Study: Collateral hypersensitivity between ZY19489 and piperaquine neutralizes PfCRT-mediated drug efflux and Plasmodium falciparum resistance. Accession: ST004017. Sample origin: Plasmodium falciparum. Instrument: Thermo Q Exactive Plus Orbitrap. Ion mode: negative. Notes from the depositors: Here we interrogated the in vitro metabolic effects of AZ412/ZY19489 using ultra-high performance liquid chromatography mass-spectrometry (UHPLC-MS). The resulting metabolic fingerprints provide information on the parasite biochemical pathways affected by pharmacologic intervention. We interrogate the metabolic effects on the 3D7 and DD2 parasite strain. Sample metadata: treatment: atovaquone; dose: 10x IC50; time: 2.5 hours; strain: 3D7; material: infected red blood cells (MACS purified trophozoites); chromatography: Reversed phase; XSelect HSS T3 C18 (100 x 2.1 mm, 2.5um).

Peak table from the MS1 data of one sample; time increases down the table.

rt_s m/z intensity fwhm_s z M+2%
839 174.966 9.4e4 9 - -
839 369.000 8.9e4 6 - -
839 740.798 7.6e4 12 - -
839 784.868 6.6e4 5 - -
839 224.998 6.5e4 6 - -
839 889.806 6.2e4 9 - -
839 466.933 5.5e4 6 - -
840 169.051 3.2e5 5 - -
840 378.965 7.0e4 4 - -
840 832.004 6.5e4 7 - -
840 125.061 5.6e4 5 - -
840 915.360 2.5e5 6 - -
840 533.875 2.0e5 9 - -
840 174.627 1.3e5 5 - -
840 713.842 1.1e5 12 - -
840 384.904 1.1e5 11 - -
840 927.339 6.0e4 5 - -
840 254.104 5.9e4 8 - -
840 224.024 5.7e4 7 - -
841 614.869 5.0e5 7 - -
841 214.969 4.7e5 15 - -
841 127.577 4.4e5 9 - -
841 827.378 3.9e5 6 1 -
841 710.837 2.7e5 9 - -
841 739.396 2.2e5 8 1 -
841 802.813 1.5e5 6 - -
841 542.858 1.3e5 7 - -
841 791.335 1.3e5 5 - -
841 651.413 1.3e5 6 - -
841 951.905 1.2e5 6 - -
841 388.869 1.2e5 22 - -
841 564.833 1.2e5 10 - -
841 712.880 1.2e5 5 - -
841 625.860 1.1e5 14 - -
841 462.862 8.2e4 7 - -
841 630.841 7.7e4 4 - -
841 709.840 7.5e4 10 - -
841 827.880 5.9e4 3 2 -
841 383.908 5.7e4 10 - -
841 706.844 5.5e4 9 - -
841 718.823 5.5e4 4 - -
841 538.865 4.3e5 6 1 -
841 626.848 3.3e5 6 1 -
841 724.833 1.6e5 19 - -
841 966.798 1.5e5 5 - -
841 641.325 1.0e5 6 - -
841 890.794 9.1e4 5 - -
841 186.936 8.4e4 7 - -
841 615.371 8.2e4 5 - -
841 362.901 7.0e4 9 - -
841 943.392 6.0e4 5 - -
842 714.830 2.2e5 6 - -
842 450.883 2.1e5 8 - -
842 703.353 1.1e5 6 - -
842 839.357 7.6e4 4 - -
842 174.981 3.9e5 11 - -
842 174.973 3.6e5 3 - -
842 274.982 3.1e5 6 - -
842 902.774 2.2e5 6 - -
842 174.963 2.0e5 9 - -
842 350.907 1.4e5 8 - -
842 350.991 1.3e5 8 - -
842 350.968 1.2e5 6 - -
842 156.950 1.0e5 8 - -
842 350.940 7.7e4 6 - -
842 156.942 7.4e4 9 - -
842 791.836 7.2e4 6 - -
842 653.303 6.4e4 4 - -
843 579.798 2.7e5 12 - -
843 245.104 1.5e5 7 1 -
843 166.015 1.4e5 7 - -
843 755.763 1.2e5 10 - -
843 174.944 1.2e5 10 - -
843 174.968 1.1e5 9 - -
843 553.342 9.6e4 8 - -
843 526.866 9.4e4 5 - -
843 810.443 8.0e4 5 2 -
843 477.339 7.9e4 6 - -
843 855.409 6.0e4 6 - -
843 175.210 5.8e4 6 - -
843 615.871 5.8e4 6 - -
843 229.072 5.6e4 10 - -
844 264.953 2.7e5 6 - -
844 174.941 2.0e5 5 - -
844 174.936 1.1e5 6 - -
844 217.109 1.1e5 28 - -
844 202.949 8.2e4 16 - -
844 465.360 7.7e4 10 - -
844 174.934 3.2e5 3 - -
844 174.982 2.9e5 2 - -
844 174.895 1.2e5 8 - -
845 350.912 1.8e5 6 - -
845 174.942 1.5e5 3 - -
845 174.986 9.9e4 4 - -
845 588.077 8.2e4 6 - -
845 174.927 7.9e4 6 - -
845 350.875 7.0e4 9 - -
845 918.036 3.9e5 6 1 9
845 174.974 1.7e5 12 - -
845 898.425 9.7e4 7 - -
845 986.407 7.5e4 6 - -
845 478.011 5.6e4 5 - -
846 480.027 6.1e4 5 - -
847 246.063 2.4e5 6 1 -
847 302.046 2.0e5 6 1 -
847 139.040 1.7e5 5 - -
847 175.021 8.2e4 12 - -
847 424.051 8.1e4 6 - -
848 201.041 9.5e4 7 - -
849 205.072 2.9e5 6 1 -
849 275.018 1.9e5 6 - -
849 166.976 1.7e5 5 - -
849 136.077 1.5e5 15 - -
849 320.979 1.5e5 5 - -
849 617.983 7.3e4 6 - -
849 496.944 7.1e4 5 - -
850 372.904 4.7e5 50 - -
850 402.996 2.9e5 5 1 -
850 442.019 1.7e5 6 1 -
850 578.961 6.2e4 5 - -
850 288.968 1.1e5 10 - -
851 259.119 2.3e5 8 1 -
851 232.047 1.3e5 5 - -
851 299.235 6.7e4 12 - -
851 201.077 3.9e5 7 1 -
851 381.073 7.5e4 6 - -
851 246.956 6.7e4 10 - -
851 187.025 6.5e4 8 - -
851 193.018 5.8e4 8 - -
852 213.078 1.1e5 6 - -
852 248.024 6.5e4 6 - -
853 159.067 4.1e5 17 1 -
853 199.098 6.5e4 7 - -
853 192.024 6.0e4 17 - -
853 168.991 7.1e4 5 - -
854 266.959 8.5e4 5 - -
855 174.940 1.4e5 3 - -
855 302.046 3.6e5 6 1 -
855 195.927 1.2e5 6 - -
855 343.108 8.6e4 4 - -
855 245.140 7.5e4 6 - -
855 142.963 5.8e4 7 - -
856 140.968 2.7e5 6 - -
856 624.854 1.9e5 6 - -
856 370.893 1.3e5 5 - -
856 196.886 1.3e5 6 - -
856 558.066 1.0e5 7 1 -
856 176.917 6.3e4 5 - -
857 115.040 5.6e5 10 1 -
857 184.974 3.1e5 6 - -
857 294.907 1.3e5 7 - -
857 470.872 1.1e5 7 - -
857 139.971 7.7e4 5 - -
857 303.084 5.5e4 8 - -
857 183.978 1.5e5 6 - -
857 440.134 1.2e5 7 1 -
857 344.031 6.1e4 5 - -
858 338.990 2.4e5 8 1 -
858 199.062 8.4e4 7 - -
859 396.038 1.7e5 4 - -
859 174.934 8.2e4 21 - -
859 163.041 6.7e4 7 - -
859 352.901 6.3e4 6 - -
859 202.109 6.0e4 13 - -
860 176.936 1.3e5 7 - -
860 474.035 1.6e5 5 - -
861 176.927 6.3e4 5 - -
862 173.010 9.9e4 7 - -
862 518.905 8.1e4 6 - -
862 112.041 6.5e4 8 - -
862 342.940 5.0e5 6 1 -
862 334.959 2.2e5 4 - -
862 174.941 9.2e4 4 - -
862 174.974 7.6e4 2 - -
863 192.972 1.0e5 6 - -
864 203.057 1.6e5 9 1 -
864 185.082 1.6e5 13 - -
864 174.981 8.6e4 5 - -
864 278.111 7.5e4 9 - -
865 215.093 4.1e5 10 1 -
865 279.107 1.5e5 9 - -
865 256.961 1.4e5 62 - -
865 156.067 7.2e4 15 - -
865 237.097 5.7e4 5 - -
866 219.088 8.0e4 3 - -
866 217.072 6.1e4 20 - -
867 260.151 1.2e5 33 1 -
867 174.940 6.2e4 9 - -
868 189.077 1.5e5 15 - -
868 200.130 1.2e5 15 - -
868 227.093 8.4e4 9 - -
868 246.135 6.1e4 59 - -
868 171.067 5.2e5 7 - -
868 289.130 8.3e4 8 - -
868 777.953 6.1e4 7 - -
868 243.088 5.7e4 16 - -
869 601.988 4.9e5 6 1 5
869 174.981 6.1e4 10 - -
870 276.989 4.6e5 6 1 -
870 211.098 1.1e5 7 - -
